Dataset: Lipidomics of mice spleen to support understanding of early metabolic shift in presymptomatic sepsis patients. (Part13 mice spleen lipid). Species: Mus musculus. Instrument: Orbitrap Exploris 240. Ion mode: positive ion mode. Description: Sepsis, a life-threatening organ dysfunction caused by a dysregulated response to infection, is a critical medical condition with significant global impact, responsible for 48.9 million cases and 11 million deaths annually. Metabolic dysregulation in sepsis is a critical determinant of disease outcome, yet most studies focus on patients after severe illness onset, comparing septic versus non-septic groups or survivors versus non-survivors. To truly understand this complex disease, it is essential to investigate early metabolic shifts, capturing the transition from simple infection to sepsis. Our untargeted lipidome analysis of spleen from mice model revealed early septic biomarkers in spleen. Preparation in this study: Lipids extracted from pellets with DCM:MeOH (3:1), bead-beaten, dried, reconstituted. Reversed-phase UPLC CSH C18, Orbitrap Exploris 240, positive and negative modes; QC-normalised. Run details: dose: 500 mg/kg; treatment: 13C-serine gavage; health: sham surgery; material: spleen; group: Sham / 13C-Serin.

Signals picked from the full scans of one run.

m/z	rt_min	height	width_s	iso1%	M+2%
932.204	9.55	3.0e5	9	-	-
917.116	9.55	2.9e5	8	-	-
845.291	9.55	2.4e5	10	-	-
931.201	9.55	2.4e5	8	-	-
820.380	9.55	2.1e5	5	-	-
968.294	9.56	4.0e5	11	-	-
938.233	9.56	3.9e5	9	70	-
304.300	9.56	2.8e5	76	-	-
774.541	9.56	2.3e5	12	-	-
344.228	9.56	2.1e5	71	-	-
1044.203	9.57	5.3e5	13	104	81
848.516	9.57	2.2e5	24	-	-
938.304	9.57	1.8e5	6	-	-
982.311	9.58	1.0e6	11	-	-
1048.203	9.58	2.2e5	10	-	-
983.312	9.59	1.0e6	11	-	-
783.638	9.59	7.7e5	12	54	-
937.305	9.59	1.6e5	9	-	-
1001.269	9.61	5.4e5	10	82	60
1100.267	9.61	1.9e5	11	-	-
1000.268	9.63	4.5e5	10	-	-
1029.171	9.63	2.4e5	20	86	56
936.304	9.63	2.0e5	9	-	-
1101.265	9.64	2.4e5	12	75	63
1028.172	9.64	2.2e5	20	-	-
766.538	9.66	1.6e5	10	-	-
862.633	9.67	6.0e5	12	53	29
597.569	9.68	2.1e5	7	-	-
598.597	9.68	1.7e5	7	-	-
576.475	9.69	1.1e6	8	51	-
732.590	9.69	6.9e5	14	50	-
596.573	9.69	5.6e5	7	-	-
1098.012	9.69	5.4e5	6	78	46
597.595	9.69	2.4e5	8	-	-
812.546	9.69	2.3e5	16	-	-
468.389	9.70	2.3e5	74	-	-
582.556	9.70	2.1e5	8	-	-
236.168	9.70	2.0e5	18	-	-
865.641	9.72	2.2e5	8	-	-
780.581	9.72	1.8e5	9	-	-
898.490	9.72	1.7e5	12	-	-
1105.170	9.73	1.1e6	9	110	67
778.576	9.73	1.0e6	10	-	-
1104.170	9.73	9.7e5	10	-	-
1161.234	9.73	4.7e5	10	95	-
424.778	9.73	3.3e5	10	-	-
647.457	9.73	3.2e5	8	-	-
831.506	9.73	2.2e5	10	-	-
578.479	9.73	2.0e5	10	-	-
848.557	9.74	1.5e6	8	54	30
720.549	9.74	5.8e5	9	41	-
894.554	9.74	5.3e5	10	48	-
900.571	9.74	3.3e5	7	56	-
1132.201	9.74	2.7e5	12	101	108
228.105	9.74	2.2e5	53	-	-
836.515	9.74	2.1e5	14	-	-
1370.095	9.74	2.0e5	5	79	-
967.566	9.74	1.9e5	7	-	-
814.535	9.75	1.0e6	10	54	16
962.539	9.75	2.4e5	10	-	-
869.653	9.75	2.3e5	10	56	-
994.557	9.75	2.2e5	8	-	-
565.353	9.75	1.7e5	13	-	-
876.503	9.75	1.6e5	8	-	-
779.577	9.76	5.4e5	10	-	-
824.556	9.76	4.0e5	8	43	-
1160.232	9.76	4.0e5	10	-	-
830.502	9.76	3.0e5	10	-	-
1163.234	9.76	2.8e5	9	-	-
425.279	9.76	2.4e5	10	-	-
868.652	9.76	2.4e5	10	-	-
917.558	9.76	1.8e5	10	-	-
929.268	9.76	1.6e5	8	-	-
770.606	9.77	1.6e6	10	53	-
924.270	9.77	1.3e6	11	82	-
883.689	9.77	2.2e5	9	49	-
890.538	9.77	2.0e5	9	-	-
812.530	9.77	1.9e5	10	-	-
202.653	9.77	1.9e5	10	-	-
648.463	9.77	1.8e5	9	-	-
822.595	9.77	1.7e5	5	-	-
808.584	9.78	1.6e6	10	54	-
628.194	9.78	1.7e5	59	-	-
966.561	9.79	2.7e5	8	-	-
901.186	9.80	2.4e5	10	-	-
772.613	9.80	2.2e5	11	-	-
361.366	9.80	1.6e5	73	-	-
892.283	9.81	6.5e5	10	-	-
482.493	9.81	2.9e5	10	47	-
702.544	9.82	3.2e5	15	-	-
921.204	9.83	5.1e5	7	-	-
920.202	9.83	4.3e5	8	-	-
818.566	9.83	3.4e5	9	58	-
858.598	9.83	2.9e5	11	64	-
908.203	9.83	2.8e5	7	71	56
862.250	9.83	2.1e5	13	-	-
863.252	9.83	1.8e5	7	63	-
915.116	9.86	1.6e6	8	87	83
890.282	9.86	9.6e5	9	89	-
900.138	9.86	6.8e5	9	-	-
893.282	9.86	3.6e5	11	-	-
1086.244	9.86	1.7e5	13	-	-
870.551	9.86	1.7e5	15	46	-
703.546	9.86	1.6e5	11	-	-
950.249	9.87	2.0e6	9	86	79
901.136	9.87	7.0e5	9	62	34
899.139	9.87	6.7e5	9	-	-
877.159	9.87	6.6e5	10	74	79
850.251	9.87	4.2e5	16	-	-
809.654	9.87	3.1e5	11	-	-
920.114	9.87	2.0e5	8	46	-
440.358	9.88	2.1e5	55	-	-
692.523	9.89	6.5e5	11	42	18
816.215	9.90	4.0e5	10	-	-
851.253	9.90	3.2e5	17	-	-
796.574	9.90	1.9e5	23	-	-
852.250	9.91	3.2e5	12	-	-
1072.233	9.91	2.9e5	8	-	-
815.214	9.92	4.8e5	10	-	-
1048.201	9.92	3.6e5	11	-	-
1100.267	9.92	3.4e5	11	94	103
817.214	9.92	3.4e5	9	46	26
1073.235	9.92	3.3e5	10	81	56
282.905	9.96	2.7e5	44	-	-
796.621	10.02	6.3e5	19	53	13
782.609	10.02	1.6e5	14	-	-
750.544	10.05	8.0e5	13	51	-
1059.312	10.05	3.8e5	11	81	-
1058.311	10.07	3.5e5	11	-	-
1032.278	10.07	2.2e5	14	67	39
733.623	10.07	2.2e5	12	45	-
728.558	10.07	2.1e5	13	42	-
760.238	10.08	5.4e5	11	67	63
1002.247	10.08	3.6e5	11	-	-
1003.249	10.09	3.7e5	11	87	60
728.604	10.12	2.9e5	8	50	21
1031.279	10.12	2.7e5	13	-	-
726.543	10.14	5.3e5	11	53	-
794.607	10.14	5.2e5	11	58	-
1040.300	10.15	9.1e5	11	-	-
991.187	10.15	3.3e5	9	-	-
586.521	10.15	1.9e5	9	-	-
1041.300	10.16	1.0e6	9	87	56
1026.283	10.16	9.8e5	9	94	89
748.586	10.16	8.3e5	13	48	24
720.545	10.16	4.1e5	16	28	-
564.535	10.16	2.3e5	9	-	-
1006.167	10.17	7.8e5	9	90	57
1005.167	10.17	7.6e5	9	-	-
990.188	10.17	3.2e5	8	-	-
870.553	10.17	3.0e5	12	64	-
824.557	10.17	2.8e5	9	47	22
989.186	10.17	2.4e5	9	-	-
1025.261	10.17	1.8e5	9	-	-
787.699	10.17	1.8e5	11	-	-
938.537	10.17	1.6e5	11	-	-
808.583	10.18	1.6e6	10	48	-
992.187	10.18	2.2e5	8	52	-
412.778	10.18	1.9e5	11	53	-
786.696	10.20	3.6e5	11	-	-
740.518	10.20	2.2e5	15	-	-
730.228	10.27	1.7e5	9	-	-
1089.249	10.27	1.6e5	11	54	-
1072.234	10.28	5.0e5	11	95	96
728.230	10.30	4.0e5	9	63	-
1100.266	10.31	1.3e6	10	102	100
862.632	10.31	4.6e5	14	60	-
1088.248	10.31	2.6e5	9	-	-
1086.249	10.31	2.3e5	11	99	-
288.922	10.34	2.6e5	41	-	-
350.892	10.39	2.1e5	35	-	-
802.285	10.40	8.7e5	8	80	63
761.239	10.40	3.1e5	9	-	-
1132.200	10.40	2.1e5	3	88	-
795.182	10.40	1.7e5	4	-	-
1104.170	10.41	7.8e5	9	86	96
839.173	10.41	5.0e5	10	-	-
327.201	10.41	1.7e5	22	-	-
857.148	10.42	1.7e6	9	-	-
892.283	10.42	6.1e5	7	-	-
1160.232	10.42	5.2e5	8	82	77
880.264	10.42	4.5e5	8	50	-
841.172	10.42	4.0e5	7	-	-
556.442	10.42	2.1e5	8	-	-
686.550	10.42	1.7e5	3	-	-
859.147	10.43	5.3e5	10	-	-
780.248	10.43	4.1e5	6	-	-
389.397	10.43	3.9e5	79	-	-
928.249	10.43	3.6e5	10	-	-
762.235	10.43	3.4e5	9	56	-
956.279	10.43	3.0e5	4	-	-
424.364	10.43	2.2e5	4	-	-
508.582	10.44	8.2e5	8	-	-
982.312	10.44	5.3e5	8	69	73
719.578	10.45	1.1e6	11	40	-
744.260	10.45	3.7e5	8	-	-
954.279	10.45	3.6e5	7	-	-
774.601	10.45	3.3e5	5	-	-
849.234	10.45	2.8e5	5	-	-
878.266	10.46	1.6e6	10	66	-
